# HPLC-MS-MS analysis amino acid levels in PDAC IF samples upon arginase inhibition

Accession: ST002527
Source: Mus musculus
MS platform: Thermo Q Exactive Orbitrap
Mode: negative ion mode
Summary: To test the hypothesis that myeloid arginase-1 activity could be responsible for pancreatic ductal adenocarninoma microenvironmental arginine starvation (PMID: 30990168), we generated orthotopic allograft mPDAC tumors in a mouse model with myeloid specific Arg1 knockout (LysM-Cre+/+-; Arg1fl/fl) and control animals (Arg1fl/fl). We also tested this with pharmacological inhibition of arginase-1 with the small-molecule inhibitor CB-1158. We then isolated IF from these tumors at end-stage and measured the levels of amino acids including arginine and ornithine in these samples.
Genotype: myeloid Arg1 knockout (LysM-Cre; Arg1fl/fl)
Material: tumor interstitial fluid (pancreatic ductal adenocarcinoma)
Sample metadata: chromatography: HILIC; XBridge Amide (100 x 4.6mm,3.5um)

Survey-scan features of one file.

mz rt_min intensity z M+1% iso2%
254.0153 8.16 2.8e5 - - -
119.0666 8.16 2.7e5 - - -
133.0521 8.16 2.7e5 - - -
309.0464 8.16 2.4e5 - - -
271.1032 8.16 2.2e5 - - -
158.9118 8.16 1.5e5 - - -
211.0014 8.16 1.5e5 - - -
228.0091 8.16 1.4e5 - - -
371.1368 8.16 9.8e4 - - -
236.0046 8.16 7.8e4 - - -
149.9946 8.16 7.2e4 - - -
195.0873 8.16 5.9e4 - - -
151.0401 8.16 4.8e4 - - -
304.0709 8.18 6.5e5 - - -
111.0087 8.18 5.5e5 - - -
233.0302 8.18 3.5e5 - - -
112.9880 8.18 2.4e5 - - -
89.2008 8.18 2.3e5 - - -
174.0171 8.18 2.3e5 - - -
128.0716 8.18 2.2e5 - - -
190.0358 8.18 2.0e5 - - -
241.0928 8.18 1.9e5 - - -
196.0589 8.18 1.6e5 - - -
114.9363 8.18 1.5e5 - - -
212.0330 8.18 1.5e5 - - -
353.0965 8.18 1.1e5 - - -
244.0674 8.18 8.5e4 - - -
156.9977 8.18 7.9e4 - - -
189.0769 8.18 5.7e4 - - -
321.0465 8.20 5.8e5 - - -
89.0471 8.20 5.3e5 - - -
315.0933 8.20 4.6e5 1 11 -
88.9360 8.20 3.4e5 - - -
114.0527 8.20 2.2e5 - - -
292.0357 8.20 1.9e5 - - -
159.0663 8.20 1.6e5 - - -
203.0826 8.20 9.5e4 - - -
114.0886 8.20 9.5e4 - - -
261.0545 8.20 8.6e4 - - -
383.0472 8.20 8.4e4 - - -
202.0726 8.20 8.0e4 - - -
119.0729 8.20 7.5e4 - - -
126.0560 8.20 7.4e4 - - -
364.0925 8.20 7.1e4 - - -
114.0241 8.20 6.9e4 - - -
129.1729 8.20 6.8e4 - - -
146.9826 8.20 5.7e4 - - -
158.9950 8.20 5.6e4 - - -
60.0198 8.20 5.4e4 - - -
218.0467 8.20 4.7e4 - - -
138.0196 8.20 3.8e4 - - -
141.0623 8.20 3.7e4 - - -
205.0716 8.20 3.6e4 - - -
187.0247 8.20 3.2e4 - - -
369.1212 8.23 2.3e5 - - -
294.1193 8.23 2.2e5 - - -
156.9124 8.23 9.1e4 - - -
368.1250 8.23 5.4e4 - - -
130.0925 8.23 5.0e4 - - -
296.1354 8.23 4.6e4 - - -
90.0190 8.23 3.5e4 - - -
128.7139 8.23 3.3e4 - - -
309.0829 8.25 4.4e5 - - -
132.9464 8.25 2.2e5 - - -
408.1452 8.25 1.9e5 - - -
204.0334 8.25 1.6e5 - - -
371.0834 8.25 1.3e5 - - -
359.1199 8.25 1.2e5 - - -
83.0142 8.25 1.1e5 - - -
368.1093 8.25 1.1e5 - - -
112.0405 8.25 1.1e5 - - -
156.0014 8.25 1.1e5 - - -
311.0984 8.25 8.3e4 - - -
326.0591 8.25 8.1e4 - - -
280.2363 8.25 7.2e4 - - -
222.0619 8.25 7.1e4 - - -
222.1110 8.25 5.6e4 - - -
116.9286 8.25 4.7e4 - - -
254.9680 8.25 4.7e4 - - -
140.0354 8.25 4.1e4 - - -
304.2363 8.25 3.3e4 - - -
225.0616 8.28 7.2e5 1 6 -
335.0496 8.28 6.9e5 1 11 -
182.0321 8.28 3.0e5 - - -
209.0304 8.28 2.7e5 - - -
218.0669 8.28 2.5e5 - - -
168.0185 8.28 2.4e5 - - -
347.0848 8.28 2.4e5 - - -
98.0069 8.28 2.2e5 - - -
169.0079 8.28 2.2e5 - - -
264.0577 8.28 1.6e5 - - -
99.0450 8.28 1.4e5 - - -
207.0510 8.28 1.3e5 - - -
134.9436 8.28 1.1e5 - - -
359.0487 8.28 9.5e4 - - -
341.1093 8.28 8.2e4 - - -
88.0123 8.28 7.0e4 - - -
283.0297 8.28 6.8e4 - - -
94.9250 8.28 6.5e4 - - -
120.0165 8.28 4.9e4 - - -
427.1265 8.28 3.8e4 - - -
242.0517 8.30 4.3e5 - - -
315.0416 8.30 4.2e5 1 19 -
275.0538 8.30 4.0e5 - - -
102.0559 8.30 3.7e5 - - -
337.0545 8.30 2.6e5 - - -
129.0235 8.30 2.0e5 - - -
125.0243 8.30 2.0e5 - - -
277.0511 8.30 1.2e5 - - -
172.9580 8.30 1.2e5 - - -
95.0137 8.30 1.0e5 - - -
156.9977 8.30 7.0e4 - - -
150.0311 8.30 6.9e4 - - -
205.0526 8.30 6.5e4 - - -
140.9862 8.30 6.2e4 - - -
266.0548 8.30 5.5e4 - - -
130.9986 8.30 4.7e4 - - -
277.0332 8.30 4.7e4 - - -
83.0507 8.30 4.4e4 - - -
161.0091 8.30 2.8e4 - - -
295.0671 8.32 5.1e5 - - -
89.0019 8.32 4.3e5 - - -
366.1093 8.32 2.3e5 - - -
321.0807 8.32 1.2e5 - - -
187.1090 8.32 1.0e5 - - -
120.0124 8.32 1.0e5 - - -
191.0561 8.32 8.0e4 - - -
173.0456 8.32 5.3e4 - - -
178.9924 8.32 5.0e4 - - -
238.0933 8.35 7.8e4 - - -
238.9938 8.35 7.6e4 - - -
208.9345 8.35 5.7e4 - - -
223.9969 8.35 4.7e4 - - -
227.0040 8.35 3.2e4 - - -
180.0417 8.35 3.1e4 - - -
188.0566 8.37 4.9e5 1 7 -
195.0412 8.37 2.1e5 - - -
141.0113 8.37 7.5e4 - - -
197.0068 8.37 6.8e4 - - -
363.0797 8.37 6.8e4 - - -
383.1011 8.37 5.8e4 - - -
245.1143 8.37 4.6e4 - - -
110.8990 8.37 4.4e4 - - -
140.9717 8.37 4.2e4 - - -
297.0829 8.39 4.4e5 - - -
308.0989 8.39 3.2e5 - - -
375.1149 8.39 2.9e5 - - -
92.0345 8.39 1.7e5 - - -
117.0288 8.39 9.5e4 - - -
141.0227 8.39 8.4e4 - - -
108.9019 8.39 6.0e4 - - -
156.0050 8.39 4.9e4 - - -
127.8974 8.39 3.4e4 - - -
125.0436 8.39 3.2e4 - - -
127.0013 8.42 7.2e5 - - -
117.0320 8.42 1.5e5 - - -
293.0281 8.42 4.4e4 - - -
121.0319 8.42 4.4e4 - - -
288.0757 8.44 2.0e5 - - -
134.8947 8.44 1.4e5 - - -
132.8679 8.44 1.3e5 - - -
199.0224 8.44 1.3e5 - - -
387.0783 8.44 7.5e4 - - -
137.0357 8.44 7.3e4 - - -
205.9896 8.44 5.8e4 - - -
257.0280 8.44 4.6e4 - - -
86.0000 8.44 4.1e4 - - -
309.0465 8.47 3.3e5 - - -
88.9373 8.47 1.2e5 - - -
116.4316 8.47 1.2e5 - - -
117.6112 8.47 1.1e5 - - -
190.0154 8.47 9.7e4 - - -
89.4181 8.47 9.1e4 - - -
291.0357 8.47 8.8e4 - - -
64.9702 8.47 8.0e4 - - -
195.3372 8.47 7.0e4 - - -
136.9913 8.47 6.4e4 - - -
391.1098 8.47 6.0e4 - - -
126.0308 8.47 4.4e4 - - -
143.0544 8.47 3.8e4 - - -
132.0918 8.47 3.6e4 - - -
104.0069 8.47 3.3e4 - - -
89.0472 8.49 3.8e5 - - -
89.1129 8.49 3.3e5 - - -
63.9624 8.49 2.5e5 - - -
116.7554 8.49 2.3e5 - - -
88.9359 8.49 2.1e5 - - -
195.1234 8.49 7.3e4 - - -
156.0305 8.49 4.6e4 - - -
194.4841 8.49 4.5e4 - - -
285.2704 8.49 4.2e4 - - -
147.0773 8.49 3.9e4 - - -
175.0724 8.49 3.0e4 - - -
200.0200 8.49 2.8e4 - - -
116.9848 8.51 4.2e5 - - -
173.0930 8.51 3.3e5 - - -
206.1033 8.51 8.3e4 - - -
194.9763 8.51 8.2e4 - - -
134.8652 8.51 8.1e4 - - -
231.0624 8.51 5.9e4 - - -
